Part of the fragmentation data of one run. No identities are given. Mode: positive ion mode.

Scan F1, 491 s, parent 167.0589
- 77.0373[53]
- 79.0534[100]
- 80.0653[11]
- 81.0696[24]
- 91.0549[10]
- 97.0658[24]
- 105.0678[9]
- 107.0502[26]
- 121.0685[10]
- 125.0644[10]

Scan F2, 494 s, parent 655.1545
- 171.1225[5]
- 175.0426[8]
- 207.0644[100]
- 208.0686[12]
- 329.0637[38]
- 330.0672[6]

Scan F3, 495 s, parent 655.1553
- 175.0366[11]
- 207.0667[100]
- 208.0658[10]
- 209.0776[4]
- 329.0675[33]
- 330.0756[6]
- 431.1163[5]
- 449.1111[4]
- 655.1605[29]

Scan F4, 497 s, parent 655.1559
- 103.0750[4]
- 109.0283[4]
- 175.0405[4]
- 207.0639[100]
- 208.0684[9]
- 311.0646[5]
- 329.0611[40]
- 330.0682[5]
- 449.1097[10]
- 637.1564[6]

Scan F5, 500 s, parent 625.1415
- 177.0544[100]
- 178.0619[7]
- 207.0734[16]
- 323.2817[5]
- 329.0641[29]
- 449.0869[6]
- 449.1307[5]
- 589.2303[6]
- 607.1281[6]
- 625.1495[22]

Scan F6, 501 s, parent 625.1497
- 143.1227[4]
- 163.0365[5]
- 177.0537[100]
- 178.0605[6]
- 207.0675[8]
- 329.0645[38]
- 330.0783[6]
- 339.1044[6]
- 431.0984[5]
- 607.2275[5]

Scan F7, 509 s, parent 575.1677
- 175.0507[5]
- 177.0557[97]
- 178.0602[15]
- 207.0664[100]
- 208.0718[10]
- 361.1200[6]
- 557.1749[7]

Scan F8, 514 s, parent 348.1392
- 83.0504[19]
- 123.0770[6]
- 133.0638[43]
- 135.1170[7]
- 147.0808[17]
- 151.0753[100]
- 152.0760[10]
- 175.0770[6]
- 231.1355[6]
- 234.1109[6]

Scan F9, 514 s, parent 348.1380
- 81.0337[6]
- 83.0482[23]
- 109.0639[8]
- 133.0651[34]
- 134.0649[6]
- 147.0803[27]
- 149.0964[8]
- 151.0761[100]
- 152.0790[6]
- 234.1092[9]

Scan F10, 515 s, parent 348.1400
- 83.0476[28]
- 105.0700[7]
- 133.0643[47]
- 147.0787[17]
- 149.0992[9]
- 151.0756[100]
- 152.0793[9]
- 231.1391[8]
- 234.1146[19]
- 252.1224[11]

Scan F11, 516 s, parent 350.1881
- 83.0491[100]
- 119.0840[15]
- 133.0685[17]
- 147.0811[26]
- 151.0739[90]
- 152.0775[28]
- 232.1356[23]
- 234.1124[52]
- 235.1090[16]
- 250.1485[14]

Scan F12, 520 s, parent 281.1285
- 83.0490[100]
- 95.0143[7]
- 95.0500[7]
- 105.0335[29]
- 106.0366[7]
- 123.0438[28]
- 137.0578[12]
- 163.0756[6]
- 165.0562[15]
- 183.0707[7]

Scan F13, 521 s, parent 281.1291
- 83.0489[100]
- 84.0546[4]
- 95.0488[9]
- 105.0338[29]
- 123.0438[30]
- 137.0601[11]
- 165.0530[11]
- 183.0644[5]

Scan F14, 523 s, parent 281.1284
- 83.0489[100]
- 95.0491[8]
- 105.0332[27]
- 123.0437[23]
- 137.0606[10]
- 165.0547[14]
- 183.0647[5]

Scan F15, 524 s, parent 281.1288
- 83.0490[100]
- 95.0499[9]
- 105.0336[21]
- 123.0437[28]
- 137.0595[8]
- 165.0552[14]
- 183.0650[7]

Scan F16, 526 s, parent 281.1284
- 83.0490[100]
- 84.0521[5]
- 95.0486[10]
- 105.0335[11]
- 123.0436[34]
- 137.0597[6]
- 165.0549[11]
- 183.0655[22]

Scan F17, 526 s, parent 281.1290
- 67.0535[4]
- 83.0489[100]
- 84.0519[5]
- 95.0484[12]
- 105.0321[6]
- 123.0439[32]
- 165.0545[12]
- 183.0655[28]

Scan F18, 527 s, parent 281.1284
- 83.0488[100]
- 95.0491[11]
- 123.0435[35]
- 165.0547[13]
- 183.0647[32]

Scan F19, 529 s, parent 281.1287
- 83.0488[100]
- 95.0489[9]
- 123.0436[33]
- 165.0545[11]
- 183.0648[30]

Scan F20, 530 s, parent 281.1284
- 83.0489[100]
- 84.0527[4]
- 95.0484[8]
- 123.0435[35]
- 165.0538[11]
- 183.0661[27]

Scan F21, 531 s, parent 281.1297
- 67.0536[5]
- 83.0489[100]
- 84.0519[5]
- 95.0485[11]
- 123.0442[37]
- 165.0538[15]
- 183.0652[30]

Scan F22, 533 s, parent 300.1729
- 83.0131[98]
- 83.0491[100]
- 84.0491[12]
- 97.0640[18]
- 101.0216[24]
- 123.0477[18]
- 125.0584[14]
- 165.0533[10]
- 183.0654[80]
- 184.0677[9]

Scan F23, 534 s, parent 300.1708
- 81.0712[7]
- 83.0125[100]
- 83.0486[61]
- 84.0513[7]
- 93.0708[7]
- 101.0247[10]
- 123.0424[11]
- 125.0581[7]
- 183.0654[77]
- 184.0699[8]

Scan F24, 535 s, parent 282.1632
- 67.0532[8]
- 83.0119[11]
- 83.0487[100]
- 95.0490[24]
- 123.0438[65]
- 137.0599[7]
- 165.0537[22]
- 167.0716[7]
- 183.0655[48]
- 184.0639[7]

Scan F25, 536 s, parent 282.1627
- 81.0698[8]
- 83.0129[13]
- 83.0485[100]
- 84.0509[7]
- 95.0531[10]
- 105.0323[6]
- 123.0433[60]
- 137.0592[8]
- 165.0546[21]
- 183.0664[55]

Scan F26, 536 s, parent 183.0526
- 65.0378[10]
- 67.0541[30]
- 77.0393[9]
- 81.0687[17]
- 83.0127[100]
- 83.0488[62]
- 95.0487[27]
- 97.0646[15]
- 122.0379[7]
- 123.0402[10]

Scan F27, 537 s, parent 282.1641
- 67.0543[9]
- 83.0121[9]
- 83.0496[100]
- 95.0480[21]
- 105.0368[8]
- 123.0444[53]
- 124.0506[8]
- 137.0588[11]
- 165.0533[13]
- 183.0652[50]

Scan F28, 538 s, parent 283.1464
- 67.0540[8]
- 79.0543[9]
- 83.0120[8]
- 83.0488[100]
- 84.0557[12]
- 95.0455[17]
- 105.0335[23]
- 123.0461[33]
- 165.0551[9]
- 183.0665[34]

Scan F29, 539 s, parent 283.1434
- 81.0688[11]
- 83.0484[100]
- 93.0740[9]
- 95.0521[12]
- 105.0329[23]
- 107.0830[8]
- 119.0912[8]
- 123.0430[24]
- 124.0488[7]
- 183.0620[31]

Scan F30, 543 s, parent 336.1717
- 83.0487[100]
- 190.1238[33]
- 192.1011[83]
- 193.1098[12]
- 216.1003[10]
- 220.0996[8]
- 236.1292[9]
- 238.1071[55]
- 239.1119[8]
- 300.1613[6]

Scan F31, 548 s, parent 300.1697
- 83.0127[100]
- 83.0488[64]
- 95.0497[11]
- 97.0683[9]
- 109.0620[19]
- 123.0485[20]
- 137.0583[10]
- 139.0764[10]
- 165.0554[14]
- 183.0638[96]

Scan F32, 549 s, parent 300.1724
- 83.0123[90]
- 83.0485[37]
- 95.0469[12]
- 101.0255[10]
- 105.0685[11]
- 109.0654[24]
- 123.0442[11]
- 183.0649[100]
- 183.1076[9]
- 184.0735[9]

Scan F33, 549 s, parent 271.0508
- 119.0443[32]
- 119.0844[18]
- 121.0256[19]
- 143.0745[19]
- 147.1140[25]
- 153.0170[100]
- 229.0546[23]

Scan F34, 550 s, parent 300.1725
- 79.0508[13]
- 81.0676[14]
- 83.0125[100]
- 83.0491[48]
- 95.0482[27]
- 109.0634[46]
- 123.0432[27]
- 147.1163[24]
- 165.0535[25]
- 183.0654[87]

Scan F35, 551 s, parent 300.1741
- 83.0123[100]
- 83.0475[93]
- 95.0473[11]
- 101.0239[12]
- 109.0661[40]
- 123.0427[25]
- 125.0633[10]
- 165.0546[18]
- 183.0650[79]
- 184.0693[18]

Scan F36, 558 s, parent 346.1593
- 105.0682[13]
- 109.0713[10]
- 133.0614[7]
- 134.0683[9]
- 143.0794[6]
- 151.0753[100]
- 152.0775[16]
- 213.0531[12]
- 213.1297[7]
- 220.1357[14]

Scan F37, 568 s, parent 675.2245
- 175.0360[10]
- 177.0605[4]
- 207.0636[100]
- 208.0708[13]
- 209.1537[26]
- 369.1163[11]
- 449.0599[5]
- 480.1717[4]

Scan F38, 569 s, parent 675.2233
- 191.1612[5]
- 197.0647[4]
- 207.0655[100]
- 207.1438[6]
- 208.0702[13]
- 209.1549[28]

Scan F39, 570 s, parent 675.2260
- 207.0639[100]
- 207.1291[5]
- 208.0680[15]
- 209.1591[11]
- 369.1248[9]

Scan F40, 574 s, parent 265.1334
- 79.0537[10]
- 81.0666[5]
- 83.0488[100]
- 97.0654[5]
- 107.0472[9]
- 121.0639[7]
- 125.0591[39]
- 149.0562[5]
- 167.0693[41]

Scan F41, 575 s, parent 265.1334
- 79.0535[4]
- 81.0695[6]
- 83.0487[100]
- 107.0498[7]
- 121.0634[8]
- 125.0595[38]
- 167.0699[35]
- 168.0688[5]

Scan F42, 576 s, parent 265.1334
- 79.0530[6]
- 81.0692[5]
- 83.0488[100]
- 84.0526[6]
- 107.0495[7]
- 121.0645[8]
- 125.0590[42]
- 149.0588[6]
- 167.0693[45]
- 168.0730[4]

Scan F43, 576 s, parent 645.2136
- 177.0537[100]
- 178.0582[14]
- 209.1505[22]
- 210.1636[5]
- 227.1705[5]
- 339.1103[12]

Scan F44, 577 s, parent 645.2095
- 145.0247[5]
- 177.0544[100]
- 178.0576[17]
- 209.1556[16]
- 339.0941[8]

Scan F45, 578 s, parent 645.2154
- 177.0539[100]
- 178.0589[11]
- 195.0630[5]
- 207.1451[4]
- 209.1528[20]
- 339.1086[12]

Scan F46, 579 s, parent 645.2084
- 145.0278[5]
- 177.0547[100]
- 178.0552[12]
- 191.1420[5]
- 209.1523[27]
- 339.1055[10]
- 419.0568[4]

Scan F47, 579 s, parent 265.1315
- 79.0537[8]
- 81.0695[7]
- 83.0485[100]
- 84.0531[4]
- 107.0496[5]
- 121.0646[11]
- 125.0594[38]
- 149.0589[5]
- 167.0701[35]

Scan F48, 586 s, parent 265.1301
- 79.0550[23]
- 81.0704[24]
- 83.0496[95]
- 107.0501[15]
- 121.0648[14]
- 125.0594[100]
- 126.0633[11]
- 149.0571[12]
- 167.0705[53]
- 168.0737[16]

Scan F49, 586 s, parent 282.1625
- 83.0488[55]
- 84.0535[8]
- 107.0487[7]
- 121.0644[6]
- 125.0588[44]
- 149.0593[6]
- 151.0770[13]
- 167.0692[100]
- 168.0716[10]
- 189.0930[6]

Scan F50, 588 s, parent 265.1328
- 79.0529[16]
- 81.0686[21]
- 83.0487[100]
- 93.0710[21]
- 97.0628[10]
- 107.0493[18]
- 121.0663[25]
- 125.0595[82]
- 149.0609[17]
- 167.0721[91]

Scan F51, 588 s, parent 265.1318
- 81.0692[23]
- 83.0491[100]
- 93.0710[17]
- 107.0506[16]
- 119.0830[14]
- 121.0655[19]
- 125.0590[90]
- 149.0565[14]
- 167.0691[86]
- 168.0746[14]

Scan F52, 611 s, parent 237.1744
- 97.0639[19]
- 105.0691[20]
- 109.1013[33]
- 111.0803[68]
- 147.1175[16]
- 163.1110[20]
- 189.1259[51]
- 204.1507[75]
- 219.1723[100]
- 220.1776[24]

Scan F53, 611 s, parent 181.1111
- 79.0522[38]
- 91.0565[23]
- 93.0700[61]
- 105.0686[21]
- 107.0454[21]
- 107.0859[100]
- 119.0829[30]
- 121.0659[23]
- 121.0982[39]
- 135.1154[52]

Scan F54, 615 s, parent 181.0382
- 77.0382[46]
- 79.0539[46]
- 81.0683[17]
- 91.0544[30]
- 93.0692[43]
- 107.0492[100]
- 107.0850[48]
- 121.0634[14]
- 121.1000[19]
- 135.1152[29]

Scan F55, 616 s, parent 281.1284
- 83.0487[100]
- 84.0539[9]
- 107.0469[16]
- 121.0253[13]
- 139.0424[10]
- 153.0531[47]
- 154.0560[10]
- 163.0357[21]
- 181.0464[27]
- 183.0707[9]

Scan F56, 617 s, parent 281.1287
- 83.0494[100]
- 84.0525[10]
- 107.0480[5]
- 121.0269[5]
- 135.0444[7]
- 153.0540[16]
- 163.0435[8]
- 181.0495[11]
- 183.0648[5]

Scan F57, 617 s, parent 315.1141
- 83.0491[20]
- 95.0510[15]
- 105.0704[12]
- 123.0442[47]
- 161.0606[14]
- 165.0537[28]
- 166.0615[8]
- 183.0650[100]
- 184.0676[12]
- 189.0534[18]

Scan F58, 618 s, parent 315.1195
- 83.0474[22]
- 95.0492[20]
- 117.0680[10]
- 123.0417[44]
- 133.0647[11]
- 161.0592[16]
- 165.0522[17]
- 183.0657[100]
- 189.0561[16]
- 297.0396[10]

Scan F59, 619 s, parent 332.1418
- 83.0488[9]
- 123.0446[29]
- 133.0669[4]
- 161.0580[5]
- 165.0537[11]
- 183.0643[100]
- 184.0718[6]
- 189.0589[4]

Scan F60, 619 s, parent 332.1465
- 83.0508[15]
- 95.0505[6]
- 123.0446[23]
- 161.0601[5]
- 163.0739[5]
- 165.0547[11]
- 183.0665[100]
- 184.0657[15]
- 189.0514[12]
- 199.0399[5]

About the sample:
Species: Eremophila pterocarpa
Instrument: micrOTOF-Q II
Preparation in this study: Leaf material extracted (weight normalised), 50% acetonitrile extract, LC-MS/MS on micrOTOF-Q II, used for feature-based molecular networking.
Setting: eremean
Phylogenetic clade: h10
Material: leaf extract
Dataset: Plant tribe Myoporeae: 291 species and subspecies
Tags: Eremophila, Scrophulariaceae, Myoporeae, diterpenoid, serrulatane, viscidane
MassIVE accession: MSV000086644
